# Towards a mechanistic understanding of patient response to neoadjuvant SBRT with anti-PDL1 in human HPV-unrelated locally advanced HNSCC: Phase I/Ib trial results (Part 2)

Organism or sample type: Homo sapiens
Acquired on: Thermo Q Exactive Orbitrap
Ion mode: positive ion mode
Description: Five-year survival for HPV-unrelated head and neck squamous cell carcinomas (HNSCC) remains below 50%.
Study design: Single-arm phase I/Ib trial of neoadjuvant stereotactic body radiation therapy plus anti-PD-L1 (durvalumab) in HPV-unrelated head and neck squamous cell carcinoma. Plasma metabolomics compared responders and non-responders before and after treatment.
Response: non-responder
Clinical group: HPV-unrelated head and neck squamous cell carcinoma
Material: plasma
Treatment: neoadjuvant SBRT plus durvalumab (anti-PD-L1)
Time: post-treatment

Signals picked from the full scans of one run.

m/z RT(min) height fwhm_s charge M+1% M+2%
734.567 2.60 7.1e3 9 - - -
762.589 2.60 6.9e3 11 - - -
512.415 2.60 5.9e3 3 - - -
468.389 2.60 5.7e3 2 - - -
759.630 2.60 4.9e3 25 - - -
144.837 2.60 4.6e3 10 - - -
809.650 2.60 4.5e3 8 - - -
454.162 2.60 4.3e3 8 - - -
723.540 2.60 4.0e3 8 - - -
158.154 2.60 3.9e3 2 - - -
125.000 2.60 2.2e3 3 - - -
380.336 2.61 5.3e3 4 - - -
162.907 2.61 4.2e3 9 - - -
336.325 2.61 3.3e3 3 - - -
526.291 2.61 3.0e3 4 - - -
766.536 2.62 5.2e3 13 - - -
385.291 2.62 3.6e3 4 - - -
140.991 2.62 3.3e3 19 - - -
793.051 2.63 5.6e3 7 - - -
195.993 2.63 3.6e3 12 - - -
513.354 2.63 3.6e3 2 - - -
221.870 2.63 2.7e3 2 - - -
198.017 2.63 2.1e3 4 - - -
703.574 2.64 1.3e5 31 - - -
807.571 2.64 4.4e4 35 - - -
518.323 2.64 1.7e4 6 1 29 -
705.580 2.64 1.3e4 27 - - -
796.524 2.64 1.1e4 25 - - -
346.308 2.64 1.0e4 2 - - -
132.035 2.64 8.2e3 2 - - -
785.650 2.64 7.6e3 27 1 57 -
754.536 2.64 7.6e3 19 - - -
795.067 2.64 6.4e3 14 2 93 -
822.537 2.64 4.4e3 9 - - -
152.047 2.64 4.2e3 4 - - -
540.305 2.64 3.9e3 5 - - -
838.630 2.64 3.1e3 9 - - -
866.537 2.64 2.9e3 14 - - -
112.018 2.65 2.8e4 26 - - -
104.107 2.65 1.0e4 3 - - -
